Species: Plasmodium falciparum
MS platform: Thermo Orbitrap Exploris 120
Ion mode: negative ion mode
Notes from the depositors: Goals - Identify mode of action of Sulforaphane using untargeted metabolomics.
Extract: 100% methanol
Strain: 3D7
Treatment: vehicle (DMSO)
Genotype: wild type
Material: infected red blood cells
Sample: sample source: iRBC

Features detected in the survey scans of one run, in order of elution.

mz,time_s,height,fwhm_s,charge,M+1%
82.727,1089,6.0e5,19,-,-
297.243,1089,5.8e5,14,-,-
965.666,1089,5.7e5,17,1,57
84.173,1089,5.6e5,21,-,-
213.186,1089,5.5e5,9,-,-
738.514,1089,5.3e5,12,-,-
903.666,1089,4.3e5,13,1,61
496.307,1089,4.1e5,10,1,50
297.153,1089,3.9e5,12,-,-
632.173,1089,3.8e5,6,1,41
555.376,1089,3.4e5,5,-,-
321.210,1089,2.6e5,10,-,-
257.034,1089,2.5e5,10,-,-
373.275,1089,2.4e5,7,-,-
81.282,1089,2.2e5,10,-,-
481.332,1089,2.0e5,11,-,-
369.251,1089,1.8e5,13,-,-
239.067,1089,1.8e5,10,-,-
106.189,1089,1.6e5,13,-,-
267.233,1089,1.5e5,8,-,-
206.155,1089,1.5e5,10,-,-
283.228,1089,1.5e5,9,-,-
225.186,1089,1.5e5,12,-,-
811.533,1089,1.4e5,16,-,-
82.839,1089,1.2e5,13,-,-
367.224,1090,6.2e5,16,-,-
311.169,1090,6.1e5,12,-,-
569.392,1090,5.4e5,7,-,-
82.279,1090,4.7e5,16,-,-
278.184,1090,4.7e5,13,-,-
299.259,1090,4.6e5,11,-,-
196.984,1090,3.1e5,7,-,-
659.396,1090,2.4e5,8,-,-
805.537,1090,2.4e5,19,-,-
298.247,1090,2.4e5,9,-,-
225.153,1090,2.3e5,16,-,-
270.208,1090,1.9e5,10,-,-
705.473,1090,1.8e5,20,-,-
584.399,1090,1.7e5,16,-,-
997.736,1090,1.5e5,12,-,-
280.236,1090,1.4e5,14,-,-
467.324,1090,1.3e5,16,-,-
82.390,1090,1.1e5,8,-,-
135.945,1091,5.7e5,10,-,-
277.176,1091,5.1e5,9,-,-
761.511,1091,4.4e5,23,-,-
618.391,1091,3.7e5,26,-,-
482.329,1091,2.8e5,11,-,-
307.143,1091,2.8e5,7,-,-
255.242,1091,2.7e5,14,-,-
388.286,1091,2.6e5,18,-,-
776.478,1091,2.4e5,26,-,-
325.184,1091,2.2e5,16,-,-
513.831,1091,1.6e5,13,-,-
319.195,1091,1.6e5,14,-,-
391.297,1091,1.3e5,16,-,-
772.571,1092,6.8e5,19,1,28
680.507,1092,6.4e5,16,1,27
742.539,1092,6.1e5,28,-,-
381.203,1092,6.1e5,14,-,-
677.467,1092,3.3e5,4,-,-
719.491,1092,2.6e5,13,1,48
844.559,1092,2.6e5,25,-,-
137.941,1092,2.3e5,10,-,-
295.228,1092,2.2e5,15,-,-
286.177,1092,2.1e5,19,-,-
84.285,1092,2.0e5,23,-,-
90.010,1092,1.9e5,32,-,-
766.540,1092,1.9e5,24,-,-
420.728,1092,1.8e5,7,-,-
499.204,1092,1.8e5,14,-,-
159.085,1092,1.4e5,7,-,-
75.501,1092,1.2e5,20,-,-
189.132,1093,7.1e5,30,-,-
746.546,1093,3.7e5,5,-,-
125.899,1093,3.5e5,32,-,-
789.548,1093,3.2e5,27,-,-
127.897,1093,3.0e5,17,-,-
213.161,1093,2.8e5,25,-,-
625.418,1093,2.4e5,18,-,-
248.973,1093,2.2e5,7,-,-
692.461,1093,2.0e5,16,-,-
207.139,1093,1.1e5,8,-,-
329.288,1094,2.5e5,27,-,-
368.227,1094,1.5e5,19,-,-
185.106,1094,8.0e4,10,-,-
225.154,1095,2.0e5,10,-,-
778.576,1095,8.8e4,23,-,-
206.163,1096,2.4e5,21,-,-
305.211,1096,2.0e5,5,-,-
889.589,1096,1.5e5,13,-,-
263.134,1096,1.2e5,4,-,-
224.878,1096,8.0e4,9,-,-
227.168,1097,2.0e5,5,-,-
218.828,1097,1.4e5,27,-,-
502.288,1097,1.2e5,9,-,-
715.510,1097,1.0e5,14,-,-
238.128,1097,9.1e4,20,-,-
171.066,1097,7.1e4,11,-,-
822.578,1098,2.8e5,35,-,-
270.252,1098,8.5e4,9,-,-
308.215,1098,8.4e4,6,-,-
285.182,1099,1.0e5,9,-,-
239.159,1099,9.5e4,6,-,-
481.631,1100,1.1e5,16,-,-
845.563,1100,9.7e4,8,-,-
470.667,1100,9.2e4,10,-,-
385.731,1100,3.1e5,14,-,-
312.731,1100,2.9e5,18,-,-
84.173,1100,2.7e5,6,-,-
749.490,1100,1.1e5,5,-,-
761.480,1100,7.1e4,10,-,-
997.737,1100,6.9e4,7,-,-
219.864,1101,2.8e5,17,-,-
847.590,1101,1.9e5,46,-,-
227.793,1101,1.3e5,16,-,-
121.041,1101,1.3e5,11,-,-
316.727,1101,1.3e5,17,-,-
396.694,1101,1.2e5,15,-,-
403.662,1101,1.2e5,14,-,-
662.417,1101,7.9e4,10,-,-
136.863,1101,7.5e4,17,-,-
751.548,1101,7.5e4,14,-,-
701.513,1101,7.0e4,8,-,-
223.798,1102,6.1e5,27,-,-
125.900,1102,5.7e5,25,-,-
221.800,1102,4.8e5,26,-,-
383.732,1102,4.6e5,16,-,-
394.696,1102,2.5e5,15,-,-
387.729,1102,9.7e4,13,-,-
823.585,1102,7.2e4,10,-,-
301.767,1103,6.5e5,16,-,-
221.862,1103,2.2e5,16,-,-
307.761,1103,1.9e5,15,-,-
474.663,1103,1.6e5,11,-,-
472.665,1103,1.4e5,11,-,-
795.559,1103,1.1e5,35,-,-
699.479,1103,1.1e5,13,-,-
768.555,1103,1.1e5,14,-,-
114.939,1103,1.0e5,12,-,-
401.664,1103,1.0e5,17,-,-
209.828,1103,7.7e4,14,-,-
591.343,1104,3.3e5,24,1,32
746.516,1104,2.3e5,15,-,-
587.202,1104,1.9e5,15,-,-
585.204,1104,1.5e5,13,-,-
535.290,1104,1.4e5,52,-,-
715.470,1104,1.2e5,30,1,58
616.372,1104,8.3e4,9,-,-
767.543,1104,8.0e4,11,-,-
198.865,1105,4.0e5,21,-,-
298.796,1105,1.2e5,16,-,-
589.328,1105,9.5e4,30,-,-
378.728,1105,9.4e4,11,-,-
105.936,1106,7.2e5,35,-,-
292.767,1106,7.2e5,15,-,-
296.763,1106,6.7e5,14,-,-
305.763,1106,5.8e5,18,-,-
383.698,1106,4.6e5,13,-,-
376.730,1106,3.4e5,12,-,-
225.796,1106,3.4e5,26,-,-
846.587,1106,3.4e5,45,-,-
207.830,1106,3.0e5,18,-,-
392.698,1106,2.8e5,14,-,-
132.868,1106,2.4e5,19,-,-
794.555,1106,2.3e5,56,-,-
381.700,1106,2.1e5,14,-,-
474.628,1106,1.9e5,9,-,-
387.694,1106,1.7e5,11,-,-
390.700,1106,1.5e5,16,-,-
463.665,1106,1.4e5,13,-,-
465.663,1106,1.2e5,11,-,-
483.629,1106,1.0e5,13,-,-
289.796,1106,9.3e4,9,-,-
744.556,1107,5.4e5,26,1,49
374.732,1107,3.9e5,14,-,-
385.696,1107,3.9e5,12,-,-
372.734,1107,2.9e5,13,-,-
381.734,1107,2.6e5,16,-,-
310.733,1107,1.7e5,19,-,-
472.630,1107,1.6e5,12,-,-
476.626,1107,1.1e5,10,-,-
134.866,1107,8.3e4,12,-,-
563.561,1107,7.2e4,6,-,-
276.799,1108,1.1e5,15,-,-
847.655,1109,1.8e5,90,-,-
818.555,1109,1.8e5,28,-,-
308.057,1109,7.5e4,14,-,-
314.729,1110,2.3e5,16,-,-
298.761,1110,1.8e5,16,-,-
834.587,1110,1.6e5,43,1,49
470.632,1110,7.1e4,13,-,-
107.934,1111,2.9e5,28,-,-
134.865,1111,1.3e5,18,-,-
123.045,1112,8.0e4,15,-,-
850.609,1114,1.6e5,60,-,-
93.020,1114,7.6e4,6,-,-
93.034,1115,1.6e5,24,-,-
726.581,1116,6.8e4,45,1,45
724.486,1117,6.7e4,30,-,-
871.655,1119,7.4e4,35,-,-
873.671,1121,7.5e5,104,1,54
725.493,1121,6.8e4,33,-,-
724.989,1132,6.7e4,13,-,-
123.902,1132,6.7e5,4,-,-
98.949,1132,4.2e5,5,-,-
901.702,1133,7.8e4,110,1,70
1011.763,1134,8.3e4,45,-,-
116.934,1139,6.3e5,9,-,-
116.934,1141,5.7e5,3,-,-
100.946,1143,5.9e5,12,-,-
123.902,1143,5.8e5,19,-,-
777.454,1143,2.1e5,11,1,40
114.936,1177,6.9e5,9,-,-
253.086,1184,1.5e5,7,-,-
494.335,1184,9.8e4,4,-,-
77.014,1184,8.6e4,8,-,-
114.936,1186,6.3e5,7,-,-
123.902,1187,4.5e5,21,-,-
451.345,1199,7.3e4,8,-,-
451.350,1202,6.9e4,8,-,-
451.350,1214,6.8e4,9,-,-
451.349,1224,6.9e4,16,-,-
93.020,1229,6.6e4,9,-,-
114.936,1235,5.0e5,6,-,-
451.308,1236,7.1e4,4,-,-
451.349,1243,7.4e4,9,-,-
93.020,1245,6.8e4,8,-,-
451.349,1248,8.4e4,10,-,-
